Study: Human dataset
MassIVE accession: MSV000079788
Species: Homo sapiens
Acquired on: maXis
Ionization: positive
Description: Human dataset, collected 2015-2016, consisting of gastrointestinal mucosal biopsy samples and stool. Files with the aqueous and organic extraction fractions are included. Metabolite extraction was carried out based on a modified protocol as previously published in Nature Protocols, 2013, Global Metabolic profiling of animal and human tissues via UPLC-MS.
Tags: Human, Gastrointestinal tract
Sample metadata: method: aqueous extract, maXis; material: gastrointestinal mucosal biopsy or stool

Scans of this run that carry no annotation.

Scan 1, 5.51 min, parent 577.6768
#m/z|Intensity (%)
133.0844|100
177.1112|49
144.0755|37
166.0880|27
102.0673|20
188.1021|18
221.1382|16
146.0915|12
124.0793|12
155.0978|9
175.0940|9
134.0885|8
152.0609|8
159.0949|8
199.1217|6
196.0832|6
525.2733|6
331.1692|6
232.1283|6
551.2940|5
178.1148|5
309.1891|5
513.2743|5
199.0895|5
243.1207|5
391.1963|5
481.2624|5
117.0919|5
287.1436|5
139.0506|5
210.1168|5
111.0724|5
349.1779|5
131.0662|4
174.0742|4

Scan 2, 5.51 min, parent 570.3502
#m/z|Intensity (%)
133.0846|100
177.1118|60
102.0663|39
124.0797|26
146.0924|25
175.0956|18
166.0876|14
481.2574|13
221.1366|13
393.2036|13
144.0741|13
437.2348|13
159.1001|10
199.1268|9
117.0890|9
155.0986|8
120.0759|8
349.1844|7
131.0702|7
168.1037|7
113.0578|7
435.2238|7
438.2399|7
199.0931|6
393.2753|6
89.0812|6
309.1874|6
436.2236|6
525.2926|5

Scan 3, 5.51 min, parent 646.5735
#m/z|Intensity (%)
136.0750|100
110.0702|58
446.2606|53
120.0800|51
248.1598|48
622.2927|39
147.1122|29
266.1252|28
129.1011|27
337.1961|26
209.1028|22
282.1433|22
365.1943|21
379.1838|20
436.2288|19
230.1484|19
248.1126|17
408.2348|17
137.0779|16
171.1118|15
394.1822|15
102.0542|15
181.1024|15
269.1222|15
173.0920|14
493.2495|14
337.1635|14
349.2079|14
201.0865|14
199.1061|14
238.1291|13
623.2941|13
594.2954|13
523.2260|12
130.0853|12
428.2490|12

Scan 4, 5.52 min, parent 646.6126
#m/z|Intensity (%)
136.0833|100
248.1747|76
120.0870|75
110.0773|72
446.2867|58
337.2190|41
622.3308|39
209.1150|38
266.1403|37
129.1091|36
147.1214|36
201.0977|32
349.2280|26
493.2824|25
365.2149|25
282.1633|24
130.0946|24
102.0593|22
181.1109|21
230.1631|20
173.1024|20
447.2868|20
436.2580|20
408.2589|18
258.1247|18
379.2085|17
137.0872|16
171.1235|16
470.2964|16
523.2573|15
428.2738|15
199.1179|15
366.2181|15
337.1810|14
251.1302|14
394.2030|14

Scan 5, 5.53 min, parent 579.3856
#m/z|Intensity (%)
133.0932|100
102.0724|47
124.0873|43
177.1221|42
146.1019|20
155.1074|14
221.1492|9
134.0965|9
117.0969|7
178.1244|5
111.0782|5
113.0645|5
201.1331|4
168.1152|4
131.0768|4
199.1380|3
195.1318|3
136.0824|3
147.1017|3
103.0755|3
159.1105|3
265.1766|2
115.0830|2
175.1072|2
243.1689|2
157.0925|2

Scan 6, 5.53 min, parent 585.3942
#m/z|Intensity (%)
133.0929|100
177.1219|62
146.1012|37
124.0869|33
102.0737|32
144.0841|30
155.1077|23
166.0986|20
221.1518|15
120.0878|9
111.0786|9
110.0752|8
188.1155|8
131.0781|8
558.0485|7
305.1751|7
481.2887|7
122.0716|7
175.1066|7
178.1266|6
283.1927|6
129.1089|6
393.2406|6
437.2631|5
190.1286|5
199.1369|5
349.2093|5
331.1936|5
525.3203|5
219.1369|5
134.0974|5
168.1194|5
117.0960|4
113.0662|4
500.2705|4

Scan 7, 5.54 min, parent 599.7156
#m/z|Intensity (%)
133.0932|100
144.0855|80
177.1231|68
166.0986|44
188.1132|25
210.1280|24
102.0720|20
221.1513|20
232.1428|17
124.0867|15
138.0385|13
147.0468|11
146.1006|11
393.2363|10
161.0741|9
168.1163|8
199.1332|8
175.1045|8
227.1254|7
479.2762|7

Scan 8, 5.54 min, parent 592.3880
#m/z|Intensity (%)
133.0931|100
177.1231|69
166.0988|43
102.0726|32
144.0854|26
124.0872|25
155.1082|23
221.1508|19
168.1150|14
437.2592|12
122.0699|12
146.1020|10
178.1240|10
188.1151|10
210.1284|9
146.0747|8
175.1016|7
349.2039|7
137.0677|7
262.1394|7
199.1338|7
89.0646|7
190.1315|6
113.0696|6
232.1407|6
245.1520|6
265.1799|6
419.2522|6
254.1581|6

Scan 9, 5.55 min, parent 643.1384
#m/z|Intensity (%)
110.0822|100
136.0892|100
248.1864|86
446.3076|85
120.0924|84
209.1256|53
147.1276|48
129.1153|47
365.2308|44
266.1530|40
173.1090|35
608.3414|34
337.2334|33
269.1537|32
181.1204|32
349.2413|31
436.2769|30
171.1292|29
408.2771|27
201.1081|27
609.3470|25
372.2121|24
102.0647|23
509.2621|22
282.1742|21
199.1281|21
130.1000|20
230.1733|19
248.1415|19
359.2326|18
381.1919|18
447.3100|18
337.1967|17
593.3986|17
249.1920|17
272.1534|17

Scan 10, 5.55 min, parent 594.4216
#m/z|Intensity (%)
133.0992|100
177.1300|44
102.0772|42
124.0926|35
146.1071|30
155.1144|17
221.1600|10
168.1248|7
178.1335|7
111.0833|7
199.1416|6
134.1013|6
131.0836|6
265.1905|5
129.1141|5
113.0689|4
125.0935|4
144.0930|3
159.1113|3
175.1138|3
190.1406|3
89.0658|3
156.0965|3
161.1322|3
196.1056|3
115.0863|3
166.1083|3
485.8330|3
188.1214|3
219.1480|3
117.1032|3
479.2998|3
239.1743|3
240.1656|3
157.1044|2
283.2064|2

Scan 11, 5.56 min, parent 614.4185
#m/z|Intensity (%)
144.0911|100
133.0992|88
177.1303|82
166.1065|66
188.1234|35
221.1605|29
210.1395|27
146.1089|20
265.1924|20
331.2107|18
178.1337|18
124.0921|16
175.1126|16
349.2216|15
147.0534|14
232.1562|13
254.1678|12
199.1108|11
309.2270|11
481.3140|11
199.1488|11

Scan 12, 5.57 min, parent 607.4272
#m/z|Intensity (%)
177.1304|100
133.0994|100
144.0919|49
124.0934|39
146.1072|27
221.1612|23
155.1142|21
188.1214|18
166.1049|15
178.1361|12
102.0777|12
201.1296|12
232.1534|11
196.1019|10
210.1363|10
393.2502|10
152.0720|10
174.0892|10
265.1924|9
569.3762|9
146.0845|8
113.0703|8
227.1244|8
175.1134|8
110.0824|7
218.1225|7
471.3035|7
168.1228|7
199.1144|7
131.0784|7
463.3121|7
122.0767|7
552.3754|7
120.0905|6

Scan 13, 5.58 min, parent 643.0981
#m/z|Intensity (%)
120.0851|100
110.0759|68
136.0823|67
446.2795|50
266.1358|36
209.1124|32
171.1189|30
248.1721|30
337.2154|27
129.1066|27
608.3054|25
382.2257|25
381.1653|23
365.2101|23
372.1945|22
102.0590|22
509.2275|22
130.0926|21
282.1584|21
201.0959|19
147.1200|19
181.1105|19
173.0981|18
129.0671|18
251.1244|18
447.2853|17
249.1748|17
177.1170|17
493.2646|17
238.1377|17
248.1250|16
217.1387|16
429.2587|16
121.0850|16
330.1967|16
296.1755|15

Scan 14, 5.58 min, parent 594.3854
#m/z|Intensity (%)
133.0911|100
102.0712|50
177.1180|38
146.0976|36
155.1034|32
124.0873|25
111.0804|20
129.1060|20
144.0810|16
120.0858|16
240.1457|15
235.1131|14
220.0624|13
391.1432|13
164.1073|12
473.2538|12
111.1010|11
331.1941|11
359.2126|11
464.2505|11
110.0746|10
425.2813|10
503.2095|10
565.3350|10
173.1344|10
280.9368|10
441.3144|10
168.1138|10
208.1320|10
424.7568|10
215.1334|10
237.1394|10
343.2211|10
346.2068|10
427.3746|10
502.7994|10

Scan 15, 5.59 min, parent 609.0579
#m/z|Intensity (%)
133.0906|100
177.1192|61
102.0711|41
124.0854|35
146.0991|23
155.1050|21
221.1468|14
607.3557|10
175.1034|9
178.1207|8
120.0858|8
117.0945|7
111.0782|7
212.1408|6
166.0953|5
144.0848|5
115.0835|5
159.1044|5
129.1086|5
219.1295|4
168.1140|4
135.0984|4
164.1108|4
131.0761|4
134.0942|4
217.0883|3
113.0642|3
372.2435|3
179.1286|3
101.8503|3
147.1031|3
457.2360|3
165.0888|3
265.1738|3
482.3042|3
118.0976|3

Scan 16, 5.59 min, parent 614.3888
#m/z|Intensity (%)
133.0912|100
177.1192|67
124.0853|36
102.0706|35
144.0811|25
175.1053|21
146.0999|19
221.1476|19
166.0957|16
168.1145|16
188.1101|16
155.1052|12
199.1326|12
349.1950|10
134.0956|9
117.0980|8
178.1231|7
481.2812|7
551.3802|6
222.1571|6
159.0979|5
463.2704|5
130.0932|5
265.1728|5
419.2425|5
525.3101|5
239.1621|5
373.1876|5
177.1483|5
210.1275|5

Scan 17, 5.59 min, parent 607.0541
#m/z|Intensity (%)
133.0907|100
102.0707|54
124.0843|48
177.1189|39
111.0767|11
155.1074|11
146.1001|9
131.0753|9
129.1053|9
221.1472|8
168.1134|7
591.8510|6
219.1286|6
371.2528|6
120.0853|6
137.0667|5
115.0783|5
199.1340|5
188.1126|5
134.0936|5
432.0969|5
178.1210|4
196.1092|4
191.7797|4
210.1257|4
190.1206|4
169.1386|4
152.0743|4
147.0501|4
342.1135|4
539.0897|4
144.0810|4
161.1270|4
301.1480|4
166.0886|3
284.1511|3

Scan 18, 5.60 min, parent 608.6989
#m/z|Intensity (%)
133.0840|100
124.0790|53
102.0670|50
155.0970|30
177.1110|27
146.0915|19
178.1159|17
129.1036|14
120.0788|14
221.1406|14
159.0954|13
110.0683|12
134.0865|10
115.0772|10
131.0726|9
177.1572|8
585.3192|8
103.0701|8
208.1515|8
89.0607|7
444.7076|7
485.2281|7
466.2867|7
111.0712|7
169.1358|7
498.2398|7
157.1316|7
175.0876|7
228.1034|6
244.9232|6
335.1550|6
47.9760|6
142.0894|6
527.7937|6
101.0647|6
304.1566|6

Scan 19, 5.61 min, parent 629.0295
#m/z|Intensity (%)
133.0851|100
144.0761|64
177.1111|57
102.0669|41
166.0903|30
124.0790|23
146.0913|20
188.1021|19
155.0984|18
129.1014|15
221.1379|14
437.2357|10
159.1007|10
110.0692|9
349.1790|9
481.2581|8
393.2030|7
265.1606|7
120.0795|7
136.0747|7
210.1133|7
168.1049|7
213.0826|7
131.0700|7
134.0867|7
212.1337|7
309.1904|6
178.1119|6
244.1678|6
207.1071|6
403.2466|6
287.1400|6
232.1275|6

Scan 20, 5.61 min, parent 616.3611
#m/z|Intensity (%)
133.0845|100
177.1109|62
102.0666|42
129.1024|29
269.1274|28
144.0776|27
159.0879|26
540.0043|25
120.0790|24
187.0707|24
124.0779|23
136.0729|23
240.1498|21
313.1979|20
613.3318|20
171.1102|18
228.1346|18
115.0781|18
188.1013|17
349.2041|17
239.1190|17
146.0902|17
103.0406|16
166.0555|16
185.1297|16
401.6953|16
147.0769|16
166.0861|16
167.0988|16
132.0851|15
204.1077|15
333.7954|15
452.2256|15
89.0585|15
472.7300|15
453.1983|15

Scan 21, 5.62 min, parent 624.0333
#m/z|Intensity (%)
622.0274|100
540.0036|11
477.9868|4
558.0136|4
475.9916|3
393.9690|3
455.9853|3
624.0298|3
133.0843|2

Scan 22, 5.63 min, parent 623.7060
#m/z|Intensity (%)
622.0253|100
540.0023|11
477.9844|5
558.0115|4
393.9667|4
475.9901|3
455.9843|2
415.9683|2
133.0847|2

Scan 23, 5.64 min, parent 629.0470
#m/z|Intensity (%)
133.0847|100
177.1108|97
124.0801|76
110.0705|50
166.0867|49
120.0805|44
136.0751|40
102.0632|35
144.0745|33
175.1139|31
312.1432|30
168.1027|28
155.0997|28
235.1167|27
295.1928|27
173.0920|27
129.1024|25
457.6889|23
494.2439|23
337.1591|22
391.1862|22
237.1202|21
133.1069|21
253.2416|20
379.1595|20
512.2806|20
134.0850|20
185.1295|20
153.1012|19
329.8257|19
365.1941|19
209.1005|19
495.2327|19
212.1340|19
564.2858|19
463.2424|18

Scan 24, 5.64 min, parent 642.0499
#m/z|Intensity (%)
133.0847|100
177.1110|68
102.0660|45
155.0972|32
166.0875|26
124.0798|25
144.0757|24
146.0926|23
120.0795|20
134.0887|20
221.1344|17
190.1187|14
223.1500|14
113.0566|11
111.0687|11
168.1078|11
179.1172|11
131.0674|11
183.1063|10
215.0963|10
110.0675|10
210.1112|10
178.1119|9
569.3023|9
115.0741|9
201.1194|9
175.0904|9
129.1022|8
375.2042|8
364.1654|8
435.2106|7
525.2944|7
602.0259|7
441.1876|7
575.2816|7
588.9617|7

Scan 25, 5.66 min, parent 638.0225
#m/z|Intensity (%)
133.0800|100
177.1053|62
124.0738|51
102.0621|35
136.0660|23
178.1063|22
221.1287|19
155.0908|17
120.0761|15
155.0714|14
168.0980|14
186.0760|12
134.0856|12
265.1517|12
169.0900|11
267.0973|11
233.0833|11
344.1267|11
280.1895|11
547.3112|11
89.0567|11
146.0897|10
199.1176|10
601.9856|10
258.1235|10
235.1022|10
408.2227|10
412.2097|10
129.0972|9
190.1120|9
111.0635|9
416.7770|9
380.8696|9
175.1134|9
513.6750|9
130.0953|9

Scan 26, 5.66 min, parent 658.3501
#m/z|Intensity (%)
133.0802|100
144.0699|75
177.1043|68
166.0798|61
129.0962|42
188.0950|36
136.0689|36
159.0844|33
213.1540|33
221.1237|30
102.0466|29
172.0547|29
242.1346|28
256.1502|27
120.0730|26
146.0875|26
124.0747|25
102.0602|25
187.1363|24
430.1248|22
301.0892|20
145.0937|19
185.1582|19
147.1098|19
175.0868|19
155.0910|18
265.1528|18
199.0856|17
393.1939|17
254.1276|17
310.1880|16
137.0556|16
249.0835|16
228.7910|15
569.2911|15
259.0832|15

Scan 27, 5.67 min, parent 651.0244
#m/z|Intensity (%)
133.0784|100
177.1039|70
124.0746|36
102.0619|29
129.0957|28
155.0927|28
144.0706|27
199.1164|26
221.1265|23
166.0807|22
260.0998|20
175.1116|20
134.0832|18
168.1016|17
375.1837|16
120.0763|15
136.0681|15
190.1093|15
159.0932|13
188.0984|13
228.1241|13
311.1608|13
265.1476|13
182.0915|13
145.0498|13
143.1065|13
580.3942|12
187.1348|12
334.1413|12
326.1309|12
131.0640|12
178.1249|11
136.0939|11
189.1048|11
265.1060|11
595.2964|10

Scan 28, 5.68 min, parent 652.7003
#m/z|Intensity (%)
133.0792|100
177.1036|68
129.0958|43
124.0749|32
102.0626|31
175.1121|20
110.0652|20
131.0619|17
221.1285|17
237.1286|16
136.0713|16
240.1248|16
199.1190|16
442.2583|15
168.0971|15
175.0878|15
155.0937|15
226.1227|14
130.0446|14
173.1253|14
120.0758|14
258.0958|14
134.0806|13
199.1009|13
152.0514|13
189.0763|13
443.2670|13
197.1192|12
345.2057|12
125.1336|12
181.0905|12
223.1240|12
146.0876|12
295.1436|12
354.1634|12
498.2169|12

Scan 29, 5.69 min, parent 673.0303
#m/z|Intensity (%)
133.0807|100
177.1038|83
144.0711|54
124.0717|48
110.0660|47
129.0967|45
166.0831|41
201.1187|33
210.1073|32
120.0765|31
274.0560|28
188.0991|28
134.0827|26
309.1794|26
221.1328|25
155.0929|25
168.0995|22
248.1380|22
258.1437|22
136.0734|20
141.0941|20
199.1138|20
213.1461|20
159.0680|20
159.0862|20
172.0580|20
593.2043|19
231.0331|18
262.1433|18
626.2927|17
339.1976|17
213.1142|17
437.2174|17
645.2876|17
199.1725|16
219.1393|16

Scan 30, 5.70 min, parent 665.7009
#m/z|Intensity (%)
622.0021|100
133.0798|62
177.1035|33
120.0745|22
623.0013|22
102.0630|20
539.9893|18
146.0881|12
155.0903|10
131.0636|10
166.0834|9
168.1008|9
110.0659|9
333.1514|9
437.2178|9
219.1337|9
124.0758|9
130.0573|7
385.1814|7
137.0561|7
159.0842|7
201.1094|7
255.1060|7
190.1101|6
553.2454|6
165.0800|6
415.9594|6
399.2064|6
136.0723|6
366.1664|6
587.8090|6
174.0924|6
175.1152|6
258.1022|5
357.8200|5
583.0858|5

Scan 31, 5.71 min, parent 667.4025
#m/z|Intensity (%)
622.0273|100
133.0853|27
623.0272|25
124.0802|15
102.0679|12
146.0922|12
120.0793|12
540.0071|10
201.1249|9
129.1033|9
121.0831|8
110.0702|8
361.2224|8
136.0764|8
198.0773|8
131.0706|8
414.8616|7
158.0945|7
177.1109|7
221.1345|7
277.1165|6
571.3229|6
198.1237|6
351.9679|6
245.1447|6
610.3721|6
169.1310|6
237.1322|6
181.0949|6
371.2265|6
155.1252|6
186.0953|6
228.0979|5
243.1335|5
251.1518|5
542.7823|5

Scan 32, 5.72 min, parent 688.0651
#m/z|Intensity (%)
133.0855|100
129.1006|85
177.1119|57
144.0762|49
188.1044|44
120.0795|42
102.0658|41
210.1163|31
245.1314|30
175.1158|30
241.0815|30
415.2180|29
166.0895|29
141.1052|28
233.1640|25
235.0976|25
157.1309|24
213.0870|24
221.1375|23
231.1221|23
136.0728|23
152.0556|23
212.0986|23
201.1195|22
156.1071|22
391.2161|22
651.2445|21
124.0783|21
602.0182|21
217.1313|21
388.6870|21
215.1337|20
226.0820|20
644.0058|20
481.2556|20
504.1818|20

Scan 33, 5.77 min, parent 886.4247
#m/z|Intensity (%)
129.1010|100
136.0746|57
120.0797|44
115.0549|40
345.1431|34
141.0682|32
201.1188|32
233.1628|29
217.1295|29
159.0947|28
227.1740|28
130.0638|27
141.1017|27
171.1144|24
243.1340|24
252.1080|24
229.1185|23
226.1573|23
624.3541|23
225.1195|22
315.1753|22
201.0841|22
399.2142|22
144.0818|22
110.0690|21
313.1613|21
283.1743|21
169.1364|21
299.0930|21
262.1294|20
186.1230|20
189.0872|20
367.1667|20
143.1179|20
188.0867|20
465.2096|20

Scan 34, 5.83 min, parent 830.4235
#m/z|Intensity (%)
129.1000|100
120.0814|70
159.0894|51
130.0639|44
240.1342|44
199.1111|40
201.1214|39
136.0756|37
215.1378|35
251.1007|35
209.0931|32
257.1642|31
652.3359|31
187.0758|29
200.1359|29
243.1529|29
509.2220|29
298.1241|28
130.1033|28
228.1315|27
276.1693|27
733.3469|27
271.1401|27
201.0899|26
226.1201|26
195.1108|26
216.0937|26
670.3444|25
189.1240|24
258.1135|24
300.1171|24
541.2528|24
229.1221|24
169.0946|24
199.1819|24
223.0705|24

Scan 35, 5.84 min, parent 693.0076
#m/z|Intensity (%)
251.1021|100
136.0746|56
120.0801|33
129.1027|31
279.0956|31
336.1185|30
446.2611|29
248.1600|23
252.1039|23
147.1117|20
110.0702|18
280.0958|13
442.2307|13
206.0804|12
233.0891|12
137.0787|11
258.1101|11
191.0810|11
230.1530|10
181.0966|10
593.3246|10
199.1080|9
428.2464|9
146.0583|9
253.1031|9
171.0753|9
171.1131|9
277.1118|9
185.0913|8
240.1344|8
188.0699|8
129.0659|8
282.1461|8
349.2108|7
130.0878|7
212.1372|7

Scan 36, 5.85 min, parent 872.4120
#m/z|Intensity (%)
260.1047|100
143.1160|86
129.1004|67
159.0896|65
203.0857|55
230.1128|44
226.1497|38
345.1985|36
373.1997|34
120.0790|32
175.0898|31
187.1385|30
136.0744|29
204.0855|29
451.2298|29
829.5588|28
374.1939|27
243.1446|27
593.2812|26
261.1094|26
201.0949|26
187.0755|25
211.1442|25
365.2578|24
231.1116|23
793.3790|23
187.1110|23
703.3912|23
565.3125|23
667.3268|23
115.0869|22
169.0969|22
259.0906|22
175.1213|22
632.3464|22
554.2847|22

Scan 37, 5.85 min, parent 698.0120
#m/z|Intensity (%)
251.1205|100
120.0794|44
206.0998|32
235.1167|30
279.1163|29
252.1199|24
171.1125|22
207.1136|21
129.1018|21
104.0529|21
628.3106|20
110.0697|18
136.0757|14
233.1642|14
330.1808|13
201.1233|13
285.1343|11
147.1102|10
354.1775|10
532.2581|9
630.3186|9
202.1281|9
257.1377|9
348.1885|9
280.1171|9
121.0804|8
508.2607|8
181.0931|8
253.1215|8
286.1423|8
349.1918|8
171.0728|8
237.1186|8
236.1232|8
173.1319|8
228.1311|8

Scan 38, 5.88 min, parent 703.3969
#m/z|Intensity (%)
129.1008|100
136.0755|45
110.0735|37
203.0668|36
201.1213|34
115.0869|34
209.0908|32
120.0786|31
240.1308|31
260.1083|30
373.2008|29
424.2167|28
185.0869|27
246.0949|27
470.1978|25
644.0057|25
103.0550|23
185.1291|23
249.1261|23
486.2502|23
147.1153|22
195.1117|22
244.0918|21
326.1698|21
356.1255|20
401.1747|20
141.0628|19
214.1151|19
133.0858|19
215.1379|19
104.0502|19
171.0807|18
185.1622|18
556.2910|18
272.1570|17
439.2345|17

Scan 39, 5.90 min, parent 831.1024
#m/z|Intensity (%)
129.1014|100
171.1107|54
143.1165|51
136.0745|44
120.0789|43
240.1265|40
147.1119|36
195.1131|36
110.0707|35
528.3156|32
183.1485|30
242.1469|30
217.0779|29
347.1720|28
545.7967|27
141.1029|26
152.0557|26
155.0824|25
159.0898|25
211.1415|25
204.0841|24
547.2744|24
130.0473|23
167.1175|23
181.1045|23
332.1190|23
214.1162|22
189.0856|22
726.4190|22
285.1198|22
254.1485|21
213.0854|21
187.1057|21
649.3246|21
744.3036|21
187.0721|21

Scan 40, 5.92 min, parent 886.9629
#m/z|Intensity (%)
129.1016|100
120.0796|59
102.0538|52
136.0748|49
687.3525|47
159.0877|43
187.1410|43
201.1174|43
126.0536|43
227.1729|42
199.1086|36
440.2165|36
237.1333|35
226.1590|34
451.2693|32
169.0966|31
326.2408|31
587.2960|30
175.1177|29
238.1297|29
770.7159|29
358.7032|29
350.2157|28
226.1235|28
247.1499|27
446.1685|27
411.1507|26
646.3788|26
152.0533|26
183.1094|26
244.0881|25
130.0584|25
426.2263|25
538.2627|25
213.0869|24
242.1443|24
